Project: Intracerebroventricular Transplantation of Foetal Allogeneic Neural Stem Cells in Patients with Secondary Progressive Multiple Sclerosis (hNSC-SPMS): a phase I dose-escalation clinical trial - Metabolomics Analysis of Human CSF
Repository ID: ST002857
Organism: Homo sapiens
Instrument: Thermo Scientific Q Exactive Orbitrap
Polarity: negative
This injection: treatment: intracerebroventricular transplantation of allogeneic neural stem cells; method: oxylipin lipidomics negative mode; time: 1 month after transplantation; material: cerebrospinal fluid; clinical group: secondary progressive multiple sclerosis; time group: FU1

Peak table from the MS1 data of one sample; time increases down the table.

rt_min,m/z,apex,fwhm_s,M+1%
0.56,154.9827,6.3e4,4,-
0.56,498.9406,5.9e4,2,-
0.56,331.0011,4.9e4,2,-
0.56,235.9216,4.8e4,3,-
0.56,643.0720,4.7e4,3,-
0.56,243.0359,4.6e4,3,-
0.56,361.9427,4.4e4,2,-
0.56,236.9325,4.4e4,3,-
0.56,229.0203,4.3e4,3,-
0.56,266.9249,4.2e4,2,-
0.56,197.0049,4.1e4,3,-
0.56,378.9074,4.0e4,2,-
0.56,236.1402,3.9e4,10,-
0.56,393.8933,3.8e4,2,-
0.56,391.9176,3.7e4,2,-
0.56,172.9933,3.0e4,2,-
0.57,203.0043,2.0e5,4,-
0.57,426.9320,1.7e5,3,-
0.57,540.9142,4.8e4,2,-
0.57,122.9509,4.4e4,3,-
0.57,458.9043,3.1e4,2,-
0.57,356.9242,1.3e5,4,-
0.57,380.9266,1.3e5,3,-
0.57,259.0786,1.1e5,1,-
0.57,457.8743,9.3e4,3,-
0.57,343.8936,9.3e4,2,-
0.57,239.1147,8.4e4,4,-
0.57,338.9673,8.2e4,4,-
0.57,232.9315,7.6e4,2,-
0.57,532.0200,3.4e4,2,-
0.58,242.9433,2.0e5,2,-
0.58,411.8808,2.0e5,2,-
0.58,292.9744,2.0e5,1,-
0.58,380.9390,1.6e5,1,-
0.58,193.9259,1.1e5,2,-
0.58,306.9899,1.0e5,1,-
0.58,285.0077,7.8e4,2,-
0.58,508.8713,7.2e4,2,-
0.58,161.0822,2.9e4,3,-
0.58,378.9182,2.5e5,3,-
0.58,365.8879,2.1e5,2,-
0.58,329.9016,2.0e5,2,-
0.58,352.9120,1.9e5,2,-
0.58,446.9053,1.5e5,2,-
0.58,310.9310,1.4e5,3,-
0.58,406.9671,1.3e5,2,-
0.58,254.9263,1.3e5,2,-
0.58,328.9038,9.5e4,2,-
0.58,297.9005,8.3e4,2,-
0.58,360.9617,7.7e4,2,-
0.58,338.9796,7.5e4,2,-
0.58,342.8727,6.9e4,2,-
0.58,192.9281,6.5e4,3,-
0.58,274.8853,5.9e4,1,-
0.58,154.9951,4.4e4,2,-
0.58,171.0014,4.2e4,2,-
0.58,219.0882,3.6e4,2,-
0.59,326.9033,2.8e5,2,-
0.59,171.0265,2.7e5,3,-
0.59,650.8664,1.9e5,2,-
0.59,396.8907,1.8e5,2,-
0.59,582.8792,1.8e5,2,-
0.59,514.8927,1.8e5,2,-
0.59,258.9157,1.6e5,2,-
0.59,718.8543,1.3e5,2,-
0.59,194.9730,1.3e5,2,-
0.59,462.8782,1.3e5,2,-
0.59,442.9773,1.3e5,2,-
0.59,598.8530,1.2e5,2,-
0.59,433.8750,1.1e5,2,-
0.59,261.9141,1.1e5,2,-
0.59,530.8655,9.5e4,2,-
0.59,501.8626,8.9e4,2,-
0.59,322.9137,8.2e4,2,-
0.59,463.0409,8.1e4,2,-
0.59,465.8759,7.8e4,2,-
0.59,601.8511,6.8e4,2,-
0.59,600.8541,6.7e4,2,-
0.59,196.9712,6.3e4,2,-
0.59,420.9827,6.2e4,1,-
0.59,173.0298,6.1e4,6,-
0.59,668.8412,5.9e4,2,-
0.59,371.9008,5.8e4,2,-
0.59,129.9745,5.5e4,2,-
0.59,304.9480,5.2e4,2,-
0.59,336.9418,4.7e4,2,-
0.59,316.0756,3.5e4,3,-
0.60,360.9741,2.7e5,3,-
0.60,496.9499,2.4e5,2,-
0.60,292.9868,2.4e5,3,-
0.60,786.8412,1.2e5,2,-
0.60,768.8993,1.1e5,2,-
0.60,666.8405,1.1e5,2,-
0.60,714.9269,9.0e4,1,-
0.60,239.0147,6.5e4,2,-
0.60,464.8783,6.5e4,2,-
0.60,533.8641,5.7e4,2,-
0.60,669.8383,5.3e4,2,-
0.60,358.9585,4.7e4,2,-
0.60,737.8274,4.3e4,2,-
0.60,281.0732,3.7e4,2,-
0.60,564.9374,2.4e5,2,-
0.60,632.9249,2.4e5,2,-
0.60,428.9612,1.9e5,2,-
0.60,417.0480,1.4e5,2,-
0.60,349.0605,1.0e5,2,-
0.60,782.9146,6.8e4,2,-
0.60,398.8860,6.1e4,2,-
0.60,513.0406,5.9e4,2,-
0.60,736.8284,5.4e4,2,-
0.60,603.9092,5.1e4,2,-
0.61,400.9089,2.3e5,2,-
0.61,690.8791,2.1e5,1,-
0.61,700.9122,1.5e5,2,-
0.61,145.0971,1.5e5,3,-
0.61,688.9978,1.4e5,2,-
0.61,582.1414,1.3e5,37,-
0.61,485.0352,1.1e5,2,-
0.61,782.3649,1.1e5,1,-
0.61,756.9850,1.0e5,2,-
0.61,748.3707,8.4e4,1,-
0.61,445.0543,6.8e4,2,-
0.61,222.0491,6.8e4,2,-
0.61,213.0849,2.1e5,3,-
0.61,332.9218,1.6e5,2,-
0.61,621.0104,1.6e5,2,-
0.61,173.1035,1.6e5,6,-
0.61,224.0314,9.7e4,5,-
0.61,131.0813,9.6e4,3,-
0.62,488.8869,2.8e5,2,-
0.62,569.8454,1.1e5,1,-
0.62,164.9465,1.5e5,1,-
0.63,332.8545,2.7e5,2,-
0.63,302.8466,2.5e5,2,-
0.63,292.8178,2.3e5,6,-
0.63,292.8526,2.0e5,1,-
0.63,282.9578,1.6e5,1,-
0.63,350.7763,1.5e5,3,-
0.63,708.5919,2.8e5,2,-
0.63,704.5989,2.7e5,2,-
0.63,334.8515,2.7e5,2,-
0.63,594.6712,2.5e5,2,-
0.63,294.8146,2.1e5,4,-
0.63,644.6421,2.1e5,2,-
0.63,764.5543,2.0e5,2,-
0.63,274.9262,1.5e5,6,-
0.63,652.6295,1.5e5,1,-
0.63,326.8198,1.1e5,1,-
0.64,203.0038,2.9e5,4,-
0.64,120.9535,2.8e5,5,-
0.64,264.8669,2.8e5,5,-
0.64,213.0487,2.7e5,2,-
0.64,408.7697,2.6e5,7,-
0.64,266.8640,2.5e5,3,-
0.64,596.6220,2.5e5,7,-
0.64,208.9048,2.5e5,4,-
0.64,264.9273,2.3e5,3,-
0.64,260.9634,2.1e5,4,-
0.64,272.9289,2.1e5,7,-
0.64,536.6658,1.9e5,7,-
0.64,352.7734,1.9e5,4,-
0.64,606.6514,1.9e5,2,-
0.64,538.6629,1.8e5,6,-
0.64,164.9263,1.8e5,3,-
0.64,180.0586,1.8e5,1,-
0.64,322.8255,1.8e5,2,-
0.64,350.8111,1.8e5,2,-
0.64,480.7045,1.7e5,4,-
0.64,164.9084,1.6e5,3,-
0.64,156.9981,2.8e5,6,-
0.64,642.6005,2.7e5,6,-
0.64,754.5258,2.4e5,6,-
0.64,634.6126,2.2e5,6,-
0.64,254.8982,2.2e5,5,-
0.64,756.5223,2.2e5,7,-
0.64,252.9011,2.1e5,5,-
0.64,324.8226,2.0e5,7,-
0.64,468.7252,1.9e5,6,-
0.64,478.7066,1.7e5,2,-
0.64,633.5932,1.6e5,3,-
0.64,662.5727,1.6e5,1,-
0.64,284.8207,1.5e5,2,-
0.64,622.6777,1.2e5,2,-
0.65,629.5770,2.5e5,5,-
0.65,659.5552,1.9e5,5,-
0.65,646.5521,1.9e5,3,-
0.65,518.6523,1.8e5,6,-
0.65,658.5556,2.7e5,2,-
0.65,599.5993,2.6e5,5,-
0.65,700.5589,2.2e5,6,-
0.65,648.1286,1.9e5,7,-
0.65,702.5103,1.7e5,4,-
0.65,771.4581,1.7e5,3,-
0.65,728.6434,1.5e5,7,-
0.65,352.7622,1.3e5,4,-
0.65,636.5667,1.2e5,3,-
0.65,624.6746,1.2e5,2,-
0.66,530.6312,2.8e5,5,-
0.66,622.5655,2.5e5,4,-
0.66,644.5529,2.5e5,5,-
0.66,770.4593,2.0e5,5,-
0.66,556.7632,1.7e5,5,-
0.66,626.5594,1.6e5,4,-
0.66,721.1474,1.6e5,4,-
0.66,742.5018,1.5e5,3,-
0.66,592.5868,1.5e5,4,-
0.66,740.4810,1.4e5,1,-
0.67,681.5243,2.9e5,4,55
0.67,492.8132,2.7e5,5,-
0.67,748.4901,2.6e5,4,-
0.67,141.9176,2.6e5,6,-
0.67,292.8066,2.5e5,6,-
0.67,634.5687,2.3e5,5,-
0.67,380.8901,2.1e5,7,-
0.67,590.5888,2.1e5,6,-
0.67,226.8157,2.0e5,4,-
0.67,272.9914,1.7e5,9,-
0.67,704.5103,1.6e5,4,-
0.67,185.9806,1.6e5,6,-
0.67,550.7721,1.6e5,6,-
0.67,597.5801,1.5e5,4,-
0.67,460.6932,1.4e5,2,-
0.67,769.4595,1.2e5,2,-
0.67,110.9246,2.9e5,5,-
0.67,594.5848,2.9e5,5,-
0.67,320.9345,2.7e5,7,-
0.67,154.0611,2.3e5,15,-
0.67,410.7206,2.1e5,5,-
0.67,466.6816,2.0e5,5,-
0.67,244.8091,2.0e5,3,-
0.67,146.0641,1.9e5,9,-
0.67,655.5156,1.8e5,4,-
0.67,524.6400,1.8e5,3,-
0.67,614.7218,1.8e5,6,-
0.67,312.7970,1.7e5,4,-
0.67,400.7380,1.7e5,6,-
0.67,661.5288,1.6e5,3,-
0.67,582.5994,1.3e5,3,-
0.68,438.8489,2.8e5,7,-
0.68,514.6134,2.8e5,4,-
0.68,651.5218,2.6e5,4,-
0.68,741.4807,2.5e5,4,-
0.68,657.5583,2.2e5,5,-
0.68,108.9005,2.1e5,5,-
0.68,706.4839,2.1e5,5,-
0.68,657.5131,2.1e5,4,-
0.68,612.6486,2.1e5,6,-
0.68,248.8033,2.0e5,6,-
0.68,627.5797,2.0e5,4,-
0.68,262.9760,2.0e5,6,-
0.68,258.8323,1.9e5,4,-
0.68,630.5318,1.7e5,3,-
0.68,296.8007,1.7e5,7,-
0.68,587.5732,1.7e5,3,-
0.68,719.1494,1.5e5,7,-
0.68,649.1262,1.3e5,2,-
0.68,624.7367,1.2e5,2,-
0.68,656.5142,2.9e5,4,-
0.68,767.4386,2.8e5,4,-
0.68,304.7650,2.7e5,4,-
0.68,246.8061,2.7e5,4,-
0.68,632.5284,2.6e5,4,-
0.68,596.5820,2.3e5,5,-
0.68,683.5199,2.3e5,4,-
0.68,340.7364,2.1e5,5,-
0.68,144.9537,2.1e5,4,-
0.68,690.4855,2.0e5,5,-
0.68,658.5116,2.0e5,3,-
0.68,219.0448,2.0e5,7,-
0.68,674.5993,1.7e5,6,-
0.68,279.8330,1.4e5,7,-
0.68,222.9986,1.4e5,4,-
0.68,334.7474,1.4e5,4,-
0.69,696.4764,2.9e5,5,-
0.69,582.5562,2.8e5,4,-
0.69,624.5837,2.7e5,5,-
0.69,627.5357,2.7e5,5,-
0.69,464.6418,2.6e5,4,-
0.69,404.6862,2.4e5,5,-
0.69,254.8379,2.3e5,5,-
0.69,593.5860,2.3e5,5,-
0.69,651.5466,2.2e5,4,-
0.69,156.8944,2.1e5,9,-
0.69,398.6947,2.1e5,4,-
0.69,692.5271,2.0e5,5,-
0.69,763.4454,1.8e5,4,-
0.69,346.7274,1.8e5,4,-
0.69,392.7063,1.7e5,3,-
0.69,672.6805,1.7e5,6,-
0.69,705.4880,1.7e5,4,-
0.69,642.5558,1.7e5,4,-
0.69,640.5149,1.6e5,2,-
0.69,275.0538,1.5e5,7,-
0.69,244.8693,1.5e5,3,-
0.69,709.4808,1.5e5,3,-
0.69,645.5321,1.2e5,2,-
0.69,498.7288,2.9e5,5,-
0.69,638.5178,2.8e5,4,-
0.69,707.4847,2.8e5,5,-
0.69,112.9217,2.6e5,4,-
0.69,672.5139,2.4e5,4,-
0.69,316.7909,2.3e5,5,-
0.69,616.6422,2.2e5,5,-
0.69,306.7623,2.2e5,4,-
0.69,201.0339,2.1e5,2,-
0.69,628.5371,2.1e5,4,-
0.69,110.8976,1.8e5,4,-
0.69,698.4730,1.4e5,3,-
0.69,532.6292,1.4e5,3,-
0.69,224.8188,1.4e5,3,-
0.69,774.4284,1.4e5,3,-
0.69,752.4372,1.4e5,5,-
0.69,308.7594,1.2e5,2,-
0.69,160.9612,1.2e5,4,-
0.70,614.6458,2.8e5,5,-
0.70,194.9723,2.7e5,5,-
0.70,472.6728,2.4e5,5,-
0.70,598.5565,2.0e5,2,-
0.70,248.9781,1.9e5,4,-
0.70,686.4929,1.9e5,3,-
0.70,436.7757,1.9e5,4,-
0.70,594.6245,1.8e5,7,-
0.70,187.0370,1.7e5,6,-
0.70,237.0017,1.7e5,4,-
0.70,162.9769,1.7e5,2,-
0.70,144.9662,1.7e5,2,-
0.70,508.7572,1.6e5,6,-
0.70,195.0503,1.6e5,11,-
0.70,478.7072,1.5e5,3,-
0.70,742.4519,1.5e5,3,-
0.70,366.8643,1.5e5,3,-
0.70,173.0082,2.2e5,6,-
0.70,186.9405,2.1e5,3,-
0.70,566.7160,2.0e5,6,-
0.70,224.9793,1.8e5,4,-
0.70,448.8016,1.8e5,5,-
0.70,561.5893,1.8e5,3,-
0.70,652.5201,1.8e5,3,-
0.70,672.6035,1.8e5,6,-
0.70,494.7346,1.7e5,3,-
0.70,163.0238,1.6e5,5,-
0.70,368.8605,1.6e5,3,-
0.70,392.8405,1.5e5,2,-
0.70,336.8347,1.5e5,4,-
0.70,408.8588,1.4e5,2,-
0.70,504.7634,1.3e5,2,-
0.71,501.0864,2.8e5,7,-
0.71,390.8433,2.5e5,6,-
0.71,115.0387,2.0e5,9,-
0.71,279.0389,2.0e5,7,-
0.71,162.9947,1.9e5,5,-
0.71,247.0435,1.8e5,3,-
0.71,423.0737,1.8e5,7,-
0.71,575.1060,1.7e5,7,-
0.71,624.6749,1.6e5,3,-
0.71,350.9006,1.6e5,3,-
0.71,219.0333,1.5e5,5,-
0.71,410.8562,1.4e5,4,-
0.71,334.8825,1.3e5,2,-
0.71,164.9085,1.2e5,2,-
0.72,598.7093,2.3e5,2,-
0.72,706.5948,1.9e5,2,-
0.72,176.0087,1.7e5,7,-
0.72,118.0496,1.4e5,6,-
0.72,340.9163,1.3e5,2,-
0.72,708.5924,1.2e5,2,-
0.72,622.6779,1.2e5,2,-
0.72,294.8148,1.2e5,8,-
0.72,601.5967,1.1e5,2,-
0.72,540.7508,2.8e5,2,-
0.72,412.8075,2.7e5,3,-
0.72,130.0398,2.7e5,5,-
0.72,120.0554,2.3e5,5,-
0.72,586.6832,2.3e5,4,-
0.72,650.6333,2.2e5,3,-
0.72,149.0443,2.1e5,3,-
0.72,480.7947,1.8e5,2,-
0.72,600.7067,1.7e5,2,-
0.72,151.0600,1.7e5,4,-
0.72,704.5984,1.6e5,2,-
0.72,416.8015,1.6e5,2,-
0.72,656.6681,1.5e5,2,-
0.72,199.0186,1.5e5,4,-
0.72,538.7537,1.5e5,2,-
0.72,226.9655,1.4e5,2,-
0.72,213.0487,1.3e5,2,-
0.72,172.9403,1.1e5,2,-
0.72,232.8965,1.1e5,2,-
0.72,274.8958,9.7e4,2,-
0.73,209.0661,2.6e5,5,-
0.73,238.9313,2.4e5,3,-
0.73,482.7926,2.1e5,2,-
0.73,131.0335,2.0e5,10,-
0.73,658.6659,1.8e5,2,-
0.73,596.7120,1.5e5,1,-
0.73,100.9322,1.4e5,4,-
0.73,124.0503,1.4e5,6,-
0.73,644.6416,1.3e5,2,-
0.73,364.8776,1.2e5,1,-
0.73,358.8429,9.0e4,2,-
